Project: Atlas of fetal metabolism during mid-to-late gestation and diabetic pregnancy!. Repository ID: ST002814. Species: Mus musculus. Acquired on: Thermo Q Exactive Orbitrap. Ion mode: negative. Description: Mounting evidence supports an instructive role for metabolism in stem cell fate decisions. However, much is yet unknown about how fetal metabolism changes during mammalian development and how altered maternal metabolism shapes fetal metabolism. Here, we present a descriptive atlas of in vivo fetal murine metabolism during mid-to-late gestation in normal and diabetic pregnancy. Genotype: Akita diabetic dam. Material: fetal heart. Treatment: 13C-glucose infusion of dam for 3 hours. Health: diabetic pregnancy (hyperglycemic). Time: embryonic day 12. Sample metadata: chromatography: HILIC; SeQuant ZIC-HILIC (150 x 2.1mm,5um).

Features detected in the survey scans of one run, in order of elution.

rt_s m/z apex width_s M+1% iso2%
245 150.0213 2.5e4 41 - -
245 305.0352 2.4e4 29 - -
245 251.0581 2.1e4 16 - -
248 162.0213 1.5e5 36 - -
248 164.0336 9.1e4 42 - -
248 233.0824 8.9e4 26 23 -
248 413.1658 6.3e4 29 26 -
248 88.9557 5.0e4 19 - -
248 406.0906 5.0e4 26 - -
248 404.1290 4.6e4 29 - -
248 481.1913 3.6e4 26 - -
248 219.0761 3.3e4 32 - -
248 125.0227 3.1e4 29 - -
248 179.0543 2.8e4 33 - -
248 232.0861 2.6e4 16 - -
248 89.0399 2.5e4 90 - -
248 152.0700 2.4e4 246 - -
248 174.0391 2.2e4 45 - -
248 170.0444 1.2e4 45 - -
251 88.9994 1.6e5 13 - -
251 172.0599 1.4e5 42 - -
251 90.0171 1.1e5 29 - -
251 245.0766 1.0e5 29 - -
251 204.0499 9.0e4 26 21 -
251 148.0598 7.8e4 36 - -
251 137.0227 6.6e4 36 - -
251 239.0386 6.5e4 26 - -
251 382.0515 5.1e4 36 - -
251 359.1229 3.8e4 54 - -
251 210.0427 3.8e4 29 - -
251 154.0241 3.2e4 35 - -
251 171.0031 2.9e4 39 - -
251 571.1558 2.6e4 29 - -
251 162.0756 2.5e4 35 - -
251 210.0700 2.4e4 19 - -
251 126.0292 2.4e4 19 - -
251 240.1422 2.3e4 112 - -
251 149.0542 2.2e4 26 - -
251 296.0986 2.2e4 45 - -
251 168.0567 2.1e4 214 - -
251 179.0158 1.9e4 26 - -
251 263.0928 1.9e4 16 - -
251 281.0345 1.7e4 16 - -
251 257.1018 1.3e4 73 - -
254 328.0438 4.2e4 42 - -
254 279.0377 4.1e4 29 - -
254 166.0600 3.1e4 45 - -
254 279.1241 2.9e4 19 - -
254 323.0634 2.7e4 16 - -
254 390.1135 2.2e4 19 - -
254 185.1167 1.6e4 121 - -
254 379.0985 1.5e4 13 - -
254 205.0275 1.5e4 35 - -
254 271.1176 1.2e4 23 - -
258 339.0486 1.1e5 16 - -
258 226.0820 8.2e4 29 - -
258 157.0115 6.7e4 23 - -
258 78.9939 4.5e4 29 - -
258 110.0231 2.9e4 178 - -
258 223.0380 2.6e4 26 - -
258 197.0042 2.2e4 13 - -
258 158.0442 1.6e4 32 - -
258 120.0438 1.5e4 42 - -
261 396.0698 1.8e5 16 20 -
261 89.0345 1.6e5 16 - -
261 116.0336 1.4e5 64 - -
261 92.0229 1.4e5 19 - -
261 185.0803 1.0e5 42 - -
261 90.0290 4.4e4 23 - -
261 243.1224 3.0e4 58 - -
261 306.0665 2.6e4 16 - -
261 122.0707 2.6e4 23 - -
261 308.0560 2.2e4 89 - -
261 235.0809 1.9e4 74 - -
261 347.1096 1.9e4 23 - -
261 85.0027 1.5e4 141 - -
261 222.0758 1.4e4 42 - -
261 310.1282 1.4e4 54 - -
264 207.0760 1.0e5 29 - -
264 197.0206 8.8e4 35 - -
264 182.9870 8.5e4 16 - -
264 372.1032 5.9e4 19 - -
264 173.9826 3.6e4 16 - -
264 165.0754 3.5e4 23 - -
264 159.0282 3.1e4 45 - -
264 363.0889 2.7e4 25 - -
264 374.1552 2.7e4 16 - -
264 150.0156 1.5e4 29 - -
264 282.2790 1.2e4 38 - -
264 129.9986 1.1e4 57 - -
268 270.1007 8.7e4 38 - -
268 193.0702 8.6e4 35 - -
268 308.0719 5.2e4 22 - -
268 130.0693 4.7e4 16 - -
268 196.0713 4.5e4 35 - -
268 267.0454 2.8e4 16 - -
268 100.0513 2.2e4 35 - -
268 208.0713 1.8e4 29 - -
268 202.1150 1.6e4 39 - -
268 130.1061 1.3e4 19 - -
